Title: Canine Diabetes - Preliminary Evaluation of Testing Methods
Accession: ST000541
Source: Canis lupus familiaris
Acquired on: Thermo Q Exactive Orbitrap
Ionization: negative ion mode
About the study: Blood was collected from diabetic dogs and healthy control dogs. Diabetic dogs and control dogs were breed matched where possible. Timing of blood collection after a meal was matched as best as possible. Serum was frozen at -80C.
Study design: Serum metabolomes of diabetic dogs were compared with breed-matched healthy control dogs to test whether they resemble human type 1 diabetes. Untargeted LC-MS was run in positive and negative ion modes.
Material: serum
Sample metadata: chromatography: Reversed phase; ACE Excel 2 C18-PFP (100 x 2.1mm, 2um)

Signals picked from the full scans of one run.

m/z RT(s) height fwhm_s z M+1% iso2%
272.954 49 1.1e5 2 - - -
255.003 49 7.4e4 2 - - -
544.250 49 7.2e4 1 - - -
97.004 49 6.3e5 4 - - -
242.987 49 1.6e5 2 - - -
220.032 49 1.3e5 1 - - -
209.961 49 9.3e4 2 - - -
315.080 49 9.0e4 1 - - -
118.952 49 8.5e4 1 - - -
214.996 49 3.8e5 2 - - -
244.985 49 1.6e5 2 - - -
164.947 49 9.3e4 2 - - -
279.066 49 8.0e4 2 - - -
170.871 49 7.6e4 1 - - -
387.040 49 9.8e4 2 - - -
176.043 49 5.6e5 2 - - -
175.072 49 1.6e5 3 - - -
178.040 49 1.1e5 2 - - -
387.108 50 4.1e5 2 1 17 -
170.057 50 3.1e5 2 - - -
194.103 50 3.1e5 2 - - -
297.046 50 3.0e5 3 1 13 -
253.057 50 2.4e5 2 - - -
300.038 50 2.0e5 5 - - -
168.034 50 2.0e5 2 - - -
228.064 50 1.6e5 2 - - -
163.061 50 1.5e5 3 - - -
218.025 50 1.1e5 2 - - -
186.071 50 1.1e5 2 - - -
84.951 50 1.0e5 2 - - -
310.114 50 9.2e4 1 - - -
181.060 50 7.6e4 6 - - -
78.985 50 6.4e5 1 - - -
184.074 50 3.1e5 2 - - -
286.955 50 1.2e5 2 - - -
310.077 50 1.1e5 3 - - -
272.045 50 7.4e4 2 - - -
157.012 50 5.9e5 3 - - -
228.960 50 4.0e5 46 - - -
192.023 50 3.6e5 4 - - -
253.020 50 2.5e5 3 - - -
189.088 50 2.2e5 2 - - -
152.986 50 2.1e5 2 - - -
228.055 50 1.7e5 2 - - -
319.109 50 1.3e5 1 - - -
176.020 50 9.3e4 4 - - -
373.128 50 7.4e4 1 - - -
344.102 50 6.2e5 2 1 14 -
235.010 50 3.9e5 3 1 9 -
114.020 50 3.9e5 3 - - -
198.008 50 3.6e5 3 - - -
273.120 50 3.5e5 2 - - -
154.966 50 2.4e5 4 - - -
168.935 50 1.9e5 2 - - -
309.992 50 1.0e5 3 - - -
259.960 50 9.5e4 2 - - -
149.987 50 8.8e4 2 - - -
261.958 50 8.7e4 2 - - -
216.939 50 8.2e4 8 - - -
162.978 50 7.8e4 2 - - -
369.067 50 3.9e5 7 1 15 -
318.992 50 3.7e5 4 - - -
360.097 50 2.4e5 2 - - -
131.010 50 1.6e5 3 - - -
295.951 50 1.4e5 3 - - -
313.998 50 1.1e5 2 - - -
437.019 50 9.1e4 2 - - -
265.010 50 8.7e4 2 - - -
205.035 50 7.3e4 2 - - -
236.023 51 4.2e5 2 1 12 -
264.110 51 3.6e5 2 - - -
261.042 51 2.1e5 2 - - -
222.953 51 1.9e5 2 - - -
243.029 51 1.7e5 2 - - -
387.079 51 1.6e5 3 - - -
299.983 51 1.6e5 2 - - -
278.012 51 1.4e5 2 - - -
100.988 51 1.3e5 8 - - -
318.050 51 1.3e5 2 - - -
304.982 51 1.3e5 4 - - -
441.015 51 1.0e5 2 - - -
297.948 51 1.0e5 2 - - -
239.041 51 9.9e4 2 - - -
397.970 51 9.7e4 2 - - -
136.863 51 8.0e4 9 - - -
127.051 51 5.3e5 3 1 3 -
383.056 51 4.3e5 2 1 13 -
132.067 51 3.9e5 4 - - -
340.974 51 2.2e5 3 - - -
203.067 51 2.0e5 3 - - -
132.868 51 2.0e5 12 - - -
88.966 51 1.9e5 5 - - -
114.056 51 1.6e5 2 - - -
275.054 51 1.5e5 3 - - -
299.963 51 1.3e5 3 - - -
263.088 51 1.2e5 2 - - -
329.073 51 1.2e5 2 - - -
349.969 51 1.2e5 2 - - -
432.020 51 1.1e5 1 - - -
403.988 51 9.1e4 2 - - -
305.906 51 8.3e4 3 - - -
204.979 51 7.9e4 3 - - -
354.105 51 7.7e4 1 - - -
353.981 51 7.5e4 2 - - -
100.040 51 3.4e5 2 - - -
178.018 51 1.6e5 2 - - -
263.981 51 1.6e5 2 - - -
158.046 51 1.3e5 2 - - -
239.077 51 7.8e4 2 - - -
305.980 51 7.6e4 3 - - -
150.969 51 7.3e4 3 - - -
368.088 51 4.0e5 2 1 14 -
171.043 51 3.4e5 2 - - -
221.941 51 1.5e5 4 - - -
211.028 51 1.4e5 3 - - -
154.948 51 1.1e5 3 - - -
182.046 51 1.1e5 2 - - -
172.958 51 1.1e5 5 - - -
334.956 51 9.3e4 3 - - -
296.098 51 8.9e4 2 - - -
414.119 51 2.1e5 2 - - -
299.030 51 2.0e5 2 - - -
222.936 51 1.0e5 4 - - -
345.061 52 3.4e5 2 - - -
204.099 52 1.3e5 2 - - -
173.040 52 1.0e5 2 - - -
232.975 52 1.0e5 3 - - -
424.920 52 7.9e4 3 - - -
181.072 52 3.2e5 3 - - -
164.927 52 3.1e5 5 - - -
313.004 52 7.7e4 1 - - -
142.996 52 7.6e4 2 - - -
233.078 52 5.7e5 3 1 9 -
182.013 52 5.5e5 3 - - -
159.077 52 4.5e5 2 - - -
145.008 52 2.5e5 2 - - -
178.884 52 2.0e5 7 - - -
127.015 52 1.5e5 4 - - -
431.104 52 1.2e5 3 - - -
418.903 52 1.2e5 3 - - -
166.924 52 1.0e5 5 - - -
208.917 52 8.4e4 4 - - -
317.039 52 8.2e4 2 - - -
312.942 52 4.2e5 6 1 9 -
172.970 52 7.4e4 14 - - -
216.992 52 1.9e5 3 - - -
287.052 52 1.5e5 3 1 22 -
377.085 52 1.1e5 2 - - -
387.114 52 9.0e4 2 - - -
214.070 53 8.3e4 2 - - -
347.074 53 7.3e4 3 - - -
276.066 53 3.4e5 2 1 16 -
173.002 53 1.6e5 3 1 18 -
249.991 53 9.1e4 3 - - -
89.075 53 7.3e4 3 - - -
159.041 54 1.8e5 4 - - -
149.003 54 1.7e5 3 - - -
177.004 54 1.1e5 4 - - -
246.019 54 8.0e4 3 - - -
283.113 54 5.5e5 2 1 9 -
181.062 54 5.0e5 2 1 8 -
220.057 54 4.7e5 2 1 9 -
260.020 54 2.1e5 3 - - -
351.127 54 1.9e5 2 1 13 -
131.059 54 1.6e5 2 - - -
174.052 54 1.4e5 2 - - -
559.247 54 1.2e5 1 - - -
355.067 54 9.7e4 2 - - -
744.335 54 9.2e4 2 1 36 -
134.028 54 8.6e4 2 - - -
469.153 54 8.3e4 2 - - -
264.047 54 8.0e4 2 - - -
133.081 54 2.2e5 3 - - -
117.030 54 1.5e5 3 - - -
690.317 54 1.4e5 1 1 35 38
150.023 54 1.4e5 3 - - -
392.201 54 1.3e5 1 - - -
613.266 54 9.4e4 1 - - -
91.059 54 8.3e4 2 - - -
231.955 54 7.7e4 6 - - -
154.062 54 7.5e4 3 - - -
242.039 54 4.8e5 3 1 8 -
441.122 54 7.7e4 2 - - -
250.011 54 7.5e4 2 - - -
310.053 54 3.2e5 2 - - -
364.100 54 1.3e5 3 - - -
74.024 54 7.8e4 3 - - -
345.084 54 7.7e4 2 - - -
186.955 55 1.5e5 3 - - -
152.044 55 1.5e5 3 - - -
224.068 55 9.9e4 3 - - -
141.067 55 2.8e5 3 - - -
288.106 55 1.3e5 2 - - -
290.088 55 1.3e5 3 1 18 -
114.031 55 1.3e5 2 - - -
152.978 55 1.1e5 16 - - -
243.028 55 1.0e5 2 - - -
380.083 55 9.3e4 3 - - -
145.098 55 8.8e4 3 - - -
160.842 55 4.3e5 2 - - -
162.839 55 4.0e5 2 - - -
112.052 55 3.6e5 3 - - -
291.058 55 2.4e5 2 - - -
148.029 55 2.2e5 2 - - -
164.836 55 1.5e5 2 - - -
294.023 55 1.1e5 3 - - -
244.046 55 9.6e4 2 - - -
130.999 55 8.8e4 3 - - -
189.088 55 8.7e4 2 - - -
370.100 56 1.4e5 2 - - -
158.034 56 7.7e4 2 - - -
291.167 56 3.2e5 2 - - -
233.053 56 7.1e4 2 - - -
307.089 56 1.1e5 2 - - -
83.013 56 9.1e4 22 - - -
240.004 56 8.4e4 3 - - -
273.028 56 7.3e4 2 - - -
184.061 56 7.2e4 3 - - -
264.109 56 2.1e5 2 1 14 -
318.142 56 1.1e5 2 - - -
295.030 56 7.5e4 2 - - -
343.151 57 2.0e5 2 1 17 -
98.956 57 2.0e5 10 - - -
126.031 57 1.4e5 3 - - -
177.063 57 8.5e4 2 - - -
452.066 57 8.3e4 3 - - -
501.194 57 3.9e5 2 1 22 -
258.064 57 3.5e5 3 1 8 8
142.999 57 3.3e5 3 - - -
362.070 57 2.2e5 3 1 13 -
274.091 57 1.8e5 2 - - -
348.059 57 1.7e5 3 1 8 -
368.083 57 1.5e5 3 1 8 -
175.025 57 1.3e5 3 - - -
161.009 57 1.7e5 5 - - -
263.004 57 1.7e5 2 1 8 -
368.119 57 1.1e5 3 - - -
357.180 57 1.0e5 2 - - -
287.002 57 8.1e4 1 - - -
367.208 57 8.0e4 2 - - -
179.013 57 7.3e4 2 - - -
311.062 57 3.2e5 2 1 14 -
280.140 57 2.3e5 2 1 14 -
293.051 57 2.3e5 2 1 14 -
219.014 57 1.3e5 2 - - -
327.123 57 1.1e5 1 - - -
111.009 57 1.1e5 3 - - -
264.062 57 9.1e4 3 - - -
468.031 57 8.7e4 3 - - -
305.013 57 7.9e4 3 - - -
217.046 57 1.2e5 4 - - -
318.081 57 7.6e4 3 - - -
99.009 58 2.8e5 3 - - -
247.063 58 1.7e5 3 1 13 -
187.022 58 2.2e5 5 - - -
194.049 58 1.5e5 2 - - -
334.198 58 1.5e5 2 1 15 -
228.000 58 9.2e4 3 - - -
277.995 58 9.1e4 3 - - -
241.081 58 2.8e5 2 1 9 -
231.012 58 1.7e5 4 - - -
125.036 58 9.0e4 3 - - -
102.019 58 5.2e5 3 1 4 -
231.052 58 1.2e5 3 - - -
198.936 58 1.1e5 8 - - -
155.874 58 8.8e4 1 - - -
307.053 59 1.9e5 2 - - -
188.002 59 1.7e5 2 - - -
285.070 59 1.2e5 2 - - -
253.034 59 8.8e4 2 - - -
145.062 59 1.6e5 4 - - -
176.994 59 1.4e5 4 - - -
212.115 59 7.7e4 2 - - -
196.028 59 2.6e5 3 - - -
188.068 59 2.1e5 3 - - -
278.063 59 1.5e5 3 - - -
180.879 59 1.3e5 11 - - -
124.008 59 1.1e5 4 - - -
238.981 59 1.0e5 3 - - -
100.988 59 1.2e5 2 - - -
155.002 59 7.9e4 3 - - -
232.974 60 1.7e5 3 1 6 -
148.955 60 1.1e5 3 - - -
204.980 60 1.0e5 3 - - -
298.917 60 8.5e4 2 - - -
132.995 60 8.0e4 4 - - -
218.817 60 2.0e5 2 - - -
220.814 60 1.9e5 3 - - -
280.104 60 1.6e5 3 1 13 -
229.861 60 1.3e5 1 - - -
318.992 60 9.6e4 4 - - -
208.851 60 9.0e4 2 - - -
227.964 60 8.5e4 2 - - -
370.099 60 8.2e4 3 - - -
287.836 60 5.9e5 1 1 8 18
241.823 60 3.7e5 2 - - -
243.820 60 2.6e5 2 - - -
206.854 60 2.5e5 2 - - -
187.934 60 9.1e4 4 - - -
125.963 60 8.1e4 4 - - -
138.941 60 7.7e4 2 - - -
169.953 60 1.5e5 3 - - -
183.004 60 1.4e5 2 - - -
139.015 60 1.1e5 2 - - -
381.126 60 7.4e4 3 - - -
291.022 61 4.9e5 2 1 8 -
169.905 61 1.2e5 2 - - -
115.934 61 9.0e4 3 - - -
158.021 61 6.0e5 3 1 5 -
178.881 61 2.2e5 11 - - -
269.123 61 9.1e4 2 - - -
231.941 61 8.7e4 3 - - -
368.968 61 1.5e5 3 - - -
118.051 61 9.9e4 3 - - -
157.062 61 6.1e5 2 1 8 -
188.093 61 5.9e5 3 1 10 -
115.015 61 4.3e5 3 1 3 -
130.051 61 2.6e5 2 - - -
232.082 61 2.0e5 2 - - -
240.055 61 7.4e4 3 - - -
213.099 61 5.1e5 2 1 10 -
178.064 61 2.7e5 3 - - -
278.972 61 2.4e5 3 - - -
97.004 61 1.8e5 3 - - -
135.971 61 1.8e5 3 - - -
188.913 61 1.8e5 15 - - -
186.088 61 1.3e5 2 - - -
190.072 61 1.2e5 2 - - -
171.041 61 8.5e4 3 - - -
177.034 62 2.2e5 2 - - -
164.947 62 1.9e5 11 - - -
84.990 62 1.5e5 18 - - -
84.009 62 1.5e5 6 - - -
223.046 62 1.1e5 3 - - -
180.061 62 1.1e5 3 - - -
253.057 62 7.8e4 2 - - -
327.057 62 5.5e5 2 1 13 -
303.094 62 3.0e5 2 - - -
159.030 62 2.6e5 3 - - -
193.072 62 2.0e5 3 - - -
199.011 62 1.9e5 2 - - -
349.038 62 8.9e4 2 - - -
243.027 62 1.1e5 2 - - -
112.937 62 1.0e5 4 - - -
170.943 62 1.7e5 3 - - -
309.063 62 1.0e5 3 - - -
256.007 62 8.7e4 3 - - -
226.918 62 7.8e4 10 - - -
281.051 62 7.3e4 2 - - -
234.026 63 2.6e5 3 1 6 -
190.928 63 2.5e5 10 - - -
89.075 63 9.3e4 1 - - -
100.988 63 1.9e5 4 - - -
212.018 63 8.2e4 3 - - -
146.939 63 1.7e5 10 - - -
291.052 63 1.5e5 3 - - -
187.109 63 7.5e4 2 - - -
164.836 63 3.8e5 3 - - -
128.010 63 1.9e5 2 - - -
118.987 63 8.4e4 13 - - -
180.900 63 7.6e4 12 - - -
244.991 63 2.3e5 3 1 5 -
201.001 63 9.7e4 3 - - -
335.079 63 7.6e4 3 - - -
158.847 63 7.3e4 3 - - -
386.033 64 9.0e4 3 1 25 -
298.917 64 1.2e5 3 1 19 -
195.811 64 2.1e5 3 - - -
152.996 64 1.3e5 2 - - -
264.965 64 1.3e5 4 - - -
264.830 64 7.4e4 1 - - -
241.823 64 7.2e4 2 - - -
197.808 64 2.3e5 3 - - -
199.805 64 1.2e5 3 - - -
222.008 65 5.5e5 3 1 8 6
293.081 65 1.7e5 3 - - -
198.936 65 1.1e5 3 - - -
236.968 65 1.6e5 3 - - -
192.979 65 8.6e4 3 - - -
139.051 65 8.2e4 2 - - -
196.073 66 3.2e5 2 1 8 -
225.044 66 2.2e5 2 1 11 -
247.093 66 1.3e5 3 - - -
263.052 66 1.1e5 3 1 20 -
215.015 66 1.1e5 2 - - -
240.928 66 9.5e4 11 - - -
114.020 66 3.0e5 3 1 7 -
262.002 66 2.6e5 4 - - -
175.025 66 2.1e5 3 - - -
96.009 66 1.1e5 3 - - -
187.842 66 1.0e5 4 - - -
259.986 66 7.7e4 4 1 14 -
191.020 66 4.8e5 3 1 7 -
218.946 66 3.5e5 13 1 6 -
146.961 66 2.2e5 14 - - -
131.035 66 2.0e5 4 - - -
148.955 67 2.5e5 4 - - -
132.995 67 2.2e5 3 - - -
242.943 67 1.3e5 11 - - -
168.981 67 5.2e5 3 1 2 5
